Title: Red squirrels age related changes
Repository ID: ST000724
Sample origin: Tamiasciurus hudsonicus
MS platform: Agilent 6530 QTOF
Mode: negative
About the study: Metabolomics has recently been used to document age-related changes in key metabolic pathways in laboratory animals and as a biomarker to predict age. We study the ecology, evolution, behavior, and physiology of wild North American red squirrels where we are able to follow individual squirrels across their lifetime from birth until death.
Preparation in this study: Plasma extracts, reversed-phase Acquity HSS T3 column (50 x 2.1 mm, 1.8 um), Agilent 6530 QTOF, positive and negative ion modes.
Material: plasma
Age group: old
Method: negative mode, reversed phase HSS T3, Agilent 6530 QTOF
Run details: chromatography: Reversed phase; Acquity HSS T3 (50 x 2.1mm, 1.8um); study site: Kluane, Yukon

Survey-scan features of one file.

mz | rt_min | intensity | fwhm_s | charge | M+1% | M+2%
345.256 | 23.31 | 2.1e3 | 3 | 1 | 33 | 40
445.252 | 23.31 | 1.8e3 | 3 | - | - | -
367.238 | 23.31 | 1.4e3 | 4 | - | - | -
439.149 | 23.31 | 1.3e3 | 4 | - | - | -
377.267 | 23.32 | 4.9e3 | 3 | 1 | 33 | -
311.292 | 23.32 | 3.7e3 | 3 | 1 | 23 | -
447.183 | 23.32 | 3.4e3 | 3 | - | - | -
359.295 | 23.32 | 3.1e3 | 4 | 1 | 39 | -
449.179 | 23.32 | 2.9e3 | 4 | - | - | -
614.393 | 23.32 | 2.6e3 | 3 | 1 | 37 | 37
458.222 | 23.32 | 2.5e3 | 9 | - | - | -
459.212 | 23.32 | 2.5e3 | 4 | - | - | -
438.210 | 23.32 | 2.3e3 | 3 | - | - | -
692.419 | 23.32 | 2.2e3 | 4 | - | - | -
721.499 | 23.32 | 2.1e3 | 3 | 1 | 34 | -
496.217 | 23.32 | 2.0e3 | 4 | - | - | -
355.284 | 23.32 | 2.0e3 | 3 | - | - | -
468.246 | 23.32 | 1.6e3 | 2 | - | - | -
746.517 | 23.32 | 1.5e3 | 3 | 1 | 70 | 50
472.205 | 23.32 | 1.5e3 | 3 | - | - | -
627.226 | 23.32 | 1.4e3 | 3 | - | - | -
102.946 | 23.33 | 2.1e3 | 17 | - | - | -
409.311 | 23.33 | 2.0e3 | 4 | 1 | 40 | -
316.941 | 23.33 | 1.3e3 | 5 | - | - | -
862.574 | 23.33 | 4.0e3 | 6 | 1 | 48 | 16
844.569 | 23.34 | 2.5e3 | 4 | 1 | 65 | -
184.898 | 23.34 | 1.3e3 | 4 | - | - | -
562.387 | 23.35 | 1.4e3 | 3 | - | - | -
650.440 | 23.36 | 5.7e3 | 3 | 1 | 37 | -
138.894 | 23.36 | 2.1e3 | 7 | - | - | -
477.305 | 23.36 | 1.9e3 | 24 | 1 | 42 | -
860.565 | 23.37 | 5.3e3 | 6 | - | - | -
861.558 | 23.37 | 4.2e3 | 11 | - | - | -
850.534 | 23.37 | 1.2e3 | 5 | 1 | 54 | -
255.232 | 23.39 | 2.4e3 | 12 | 1 | 18 | -
102.950 | 23.39 | 2.0e3 | 3 | - | - | -
168.030 | 23.39 | 1.6e3 | 3 | - | - | -
816.539 | 23.42 | 2.4e3 | 8 | 1 | 51 | -
740.515 | 23.42 | 1.3e3 | 5 | - | - | -
763.560 | 23.43 | 1.4e3 | 4 | - | - | -
348.951 | 23.43 | 1.4e3 | 8 | - | - | -
842.555 | 23.43 | 2.1e3 | 11 | 1 | 48 | -
335.295 | 23.43 | 2.0e3 | 3 | - | - | -
747.530 | 23.43 | 1.5e3 | 4 | - | - | -
297.279 | 23.44 | 4.4e3 | 3 | 1 | 23 | -
433.235 | 23.44 | 3.7e3 | 28 | - | - | -
595.370 | 23.44 | 2.3e3 | 3 | 1 | 40 | 43
470.230 | 23.44 | 1.7e3 | 4 | - | - | -
524.299 | 23.44 | 1.5e3 | 10 | - | - | -
573.379 | 23.44 | 1.2e3 | 3 | 1 | 55 | -
445.208 | 23.44 | 1.2e3 | 2 | - | - | -
886.572 | 23.45 | 2.8e3 | 4 | 1 | 51 | -
605.402 | 23.45 | 2.2e3 | 5 | - | - | -
184.899 | 23.45 | 1.6e3 | 11 | - | - | -
385.310 | 23.45 | 1.5e3 | 3 | 1 | 35 | -
201.889 | 23.45 | 1.2e3 | 18 | - | - | -
585.373 | 23.47 | 1.5e3 | 3 | 1 | 39 | -
593.406 | 23.48 | 3.9e3 | 3 | 1 | 36 | -
583.374 | 23.48 | 3.6e3 | 3 | - | - | -
740.505 | 23.48 | 1.7e3 | 2 | 1 | 38 | -
705.520 | 23.48 | 1.7e3 | 3 | - | - | -
561.380 | 23.48 | 1.6e3 | 4 | - | - | -
735.526 | 23.48 | 1.2e3 | 5 | - | - | -
164.926 | 23.49 | 1.6e3 | 19 | - | - | -
316.944 | 23.49 | 1.2e3 | 13 | - | - | -
716.488 | 23.51 | 3.3e3 | 4 | 1 | 43 | 17
638.440 | 23.52 | 1.7e3 | 5 | 1 | 45 | -
740.522 | 23.54 | 1.2e3 | 13 | - | - | -
102.947 | 23.55 | 2.4e3 | 11 | - | - | -
619.416 | 23.55 | 1.7e3 | 4 | 1 | 39 | -
134.889 | 23.56 | 3.4e3 | 5 | - | - | -
148.929 | 23.56 | 2.0e3 | 16 | - | - | -
781.561 | 23.56 | 1.2e3 | 4 | 1 | 61 | -
597.357 | 23.57 | 3.0e3 | 3 | 1 | 44 | -
607.393 | 23.57 | 2.1e3 | 4 | - | - | -
758.539 | 23.57 | 1.6e3 | 5 | 1 | 59 | -
748.516 | 23.57 | 1.6e3 | 3 | 1 | 57 | 55
652.453 | 23.57 | 1.2e3 | 3 | 1 | 44 | -
836.553 | 23.59 | 1.4e3 | 6 | 1 | 55 | 65
914.582 | 23.59 | 1.3e3 | 3 | - | - | -
846.584 | 23.60 | 5.6e3 | 5 | 1 | 53 | 24
761.544 | 23.60 | 2.6e3 | 4 | 1 | 62 | -
423.226 | 23.60 | 1.7e3 | 24 | - | - | -
778.568 | 23.61 | 4.1e3 | 4 | 1 | 46 | -
461.364 | 23.61 | 4.0e3 | 4 | - | - | -
462.369 | 23.61 | 3.0e3 | 3 | 1 | 28 | -
732.560 | 23.61 | 2.3e3 | 3 | 1 | 48 | -
164.926 | 23.61 | 1.5e3 | 18 | - | - | -
956.974 | 23.61 | 1.4e3 | 102 | - | - | -
771.533 | 23.61 | 1.2e3 | 8 | 1 | 35 | 100
768.540 | 23.62 | 5.1e3 | 4 | 1 | 46 | 42
868.569 | 23.62 | 1.8e3 | 5 | 1 | 55 | -
752.556 | 23.62 | 1.6e3 | 4 | - | - | -
818.555 | 23.63 | 1.5e3 | 6 | 1 | 83 | -
164.924 | 23.63 | 1.4e3 | 9 | - | - | -
483.329 | 23.63 | 1.2e3 | 34 | - | - | -
138.894 | 23.63 | 3.1e3 | 18 | - | - | -
813.658 | 23.63 | 1.6e3 | 4 | 1 | 64 | -
870.584 | 23.64 | 1.4e3 | 8 | - | - | -
489.215 | 23.64 | 1.3e3 | 31 | - | - | -
568.373 | 23.64 | 1.3e3 | 2 | - | - | -
818.548 | 23.64 | 1.3e3 | 8 | - | - | -
567.383 | 23.65 | 1.8e3 | 3 | - | - | -
692.489 | 23.65 | 1.6e3 | 4 | 1 | 41 | 23
709.506 | 23.66 | 5.0e3 | 4 | 1 | 43 | 54
787.521 | 23.66 | 4.0e3 | 4 | 1 | 47 | 16
855.514 | 23.66 | 1.6e3 | 5 | - | - | -
221.903 | 23.66 | 1.2e3 | 9 | - | - | -
459.227 | 23.67 | 4.7e3 | 3 | - | - | -
749.545 | 23.67 | 4.6e3 | 4 | 1 | 62 | -
379.282 | 23.67 | 2.4e3 | 3 | - | - | -
449.197 | 23.67 | 2.2e3 | 3 | 1 | 35 | 69
440.223 | 23.67 | 2.1e3 | 3 | - | - | -
498.232 | 23.67 | 1.8e3 | 3 | - | - | -
461.222 | 23.67 | 1.7e3 | 3 | 1 | 27 | -
777.494 | 23.67 | 1.4e3 | 5 | - | - | -
474.220 | 23.67 | 1.3e3 | 4 | - | - | -
615.520 | 23.67 | 1.2e3 | 3 | - | - | -
739.519 | 23.68 | 1.2e3 | 4 | - | - | -
792.539 | 23.68 | 2.3e3 | 4 | 1 | 47 | -
316.932 | 23.68 | 1.6e3 | 13 | - | - | -
568.361 | 23.70 | 1.3e3 | 5 | - | - | -
201.888 | 23.70 | 1.2e3 | 15 | - | - | -
857.518 | 23.71 | 6.7e3 | 23 | - | - | -
376.924 | 23.71 | 1.4e3 | 12 | - | - | -
642.428 | 23.72 | 2.0e3 | 4 | 1 | 40 | -
136.894 | 23.73 | 4.9e3 | 31 | - | - | -
752.546 | 23.73 | 4.5e3 | 4 | 1 | 62 | 46
844.570 | 23.73 | 2.4e3 | 11 | 1 | 73 | -
102.944 | 23.73 | 2.2e3 | 16 | - | - | -
182.900 | 23.73 | 2.1e3 | 28 | - | - | -
763.570 | 23.73 | 2.9e3 | 2 | - | - | -
720.514 | 23.73 | 1.7e3 | 3 | - | - | -
337.311 | 23.74 | 7.6e3 | 3 | 1 | 25 | -
858.523 | 23.74 | 3.9e3 | 22 | - | - | -
620.292 | 23.74 | 3.6e3 | 27 | 1 | 30 | -
138.894 | 23.74 | 3.0e3 | 10 | - | - | -
510.266 | 23.74 | 2.9e3 | 4 | 1 | 50 | 15
485.248 | 23.74 | 1.5e3 | 3 | - | - | -
493.353 | 23.74 | 1.4e3 | 5 | - | - | -
338.908 | 23.74 | 1.2e3 | 15 | - | - | -
772.557 | 23.75 | 5.4e3 | 4 | 1 | 49 | 18
718.503 | 23.75 | 3.5e3 | 3 | - | - | -
497.338 | 23.75 | 1.9e3 | 5 | 1 | 39 | 44
772.554 | 23.76 | 5.1e3 | 3 | 1 | 52 | 19
803.512 | 23.76 | 2.9e3 | 4 | 1 | 49 | 37
207.923 | 23.76 | 2.6e3 | 33 | - | - | -
557.458 | 23.76 | 1.6e3 | 10 | 1 | 45 | -
875.512 | 23.76 | 1.4e3 | 5 | - | - | -
881.523 | 23.77 | 3.8e3 | 4 | 1 | 52 | -
203.972 | 23.77 | 3.1e3 | 30 | - | - | -
949.510 | 23.77 | 1.8e3 | 4 | 1 | 61 | 23
221.903 | 23.77 | 1.5e3 | 9 | - | - | -
822.530 | 23.78 | 4.9e3 | 5 | 1 | 67 | 26
509.344 | 23.78 | 2.0e3 | 4 | - | - | -
221.905 | 23.78 | 1.6e3 | 5 | - | - | -
655.385 | 23.78 | 1.3e3 | 3 | - | - | -
348.949 | 23.78 | 3.5e3 | 21 | - | - | -
906.614 | 23.78 | 2.7e3 | 4 | 1 | 43 | -
192.928 | 23.79 | 4.0e3 | 30 | - | - | -
886.546 | 23.79 | 2.3e3 | 8 | 1 | 46 | -
194.925 | 23.79 | 2.0e3 | 24 | - | - | -
428.187 | 23.79 | 1.6e3 | 11 | 1 | 42 | -
818.553 | 23.80 | 7.1e3 | 4 | 1 | 53 | 17
146.924 | 23.80 | 4.9e3 | 24 | - | - | -
755.545 | 23.80 | 3.8e3 | 4 | 1 | 46 | 38
148.931 | 23.80 | 2.3e3 | 17 | - | - | -
352.918 | 23.80 | 2.0e3 | 22 | - | - | -
808.528 | 23.80 | 1.6e3 | 5 | 1 | 46 | -
901.537 | 23.80 | 1.6e3 | 3 | 1 | 68 | 23
896.568 | 23.80 | 1.2e3 | 3 | 1 | 70 | -
611.407 | 23.81 | 5.1e3 | 3 | 1 | 50 | 41
834.533 | 23.81 | 3.6e3 | 7 | 1 | 34 | -
775.558 | 23.81 | 2.4e3 | 4 | 1 | 51 | 19
184.897 | 23.81 | 1.6e3 | 17 | - | - | -
338.905 | 23.81 | 1.2e3 | 10 | - | - | -
621.436 | 23.82 | 6.0e3 | 4 | 1 | 44 | 12
760.558 | 23.82 | 4.9e3 | 4 | 1 | 51 | -
750.529 | 23.82 | 4.7e3 | 4 | 1 | 48 | 45
714.548 | 23.82 | 1.2e3 | 4 | - | - | -
363.947 | 23.83 | 1.8e3 | 27 | - | - | -
721.551 | 23.83 | 1.5e3 | 2 | - | - | -
798.530 | 23.84 | 5.0e3 | 5 | 1 | 53 | -
963.617 | 23.85 | 1.3e3 | 3 | 1 | 55 | -
869.526 | 23.86 | 4.5e3 | 4 | - | - | -
859.508 | 23.86 | 2.1e3 | 4 | 1 | 53 | -
937.513 | 23.86 | 2.1e3 | 4 | - | - | -
753.532 | 23.86 | 1.4e3 | 6 | 1 | 41 | -
872.543 | 23.86 | 1.4e3 | 4 | 1 | 47 | 45
931.494 | 23.86 | 1.2e3 | 3 | 1 | 65 | -
813.527 | 23.86 | 1.2e3 | 4 | - | - | -
763.562 | 23.87 | 6.0e3 | 3 | 1 | 49 | -
791.510 | 23.87 | 2.9e3 | 4 | 1 | 64 | 52
863.520 | 23.87 | 1.5e3 | 4 | 1 | 67 | 28
831.553 | 23.87 | 1.4e3 | 3 | 1 | 56 | -
810.530 | 23.88 | 1.5e3 | 5 | 1 | 50 | -
155.866 | 23.88 | 1.2e3 | 12 | - | - | -
363.327 | 23.88 | 1.2e3 | 4 | - | - | -
134.892 | 23.89 | 3.8e3 | 26 | - | - | -
115.955 | 23.89 | 1.5e3 | 23 | - | - | -
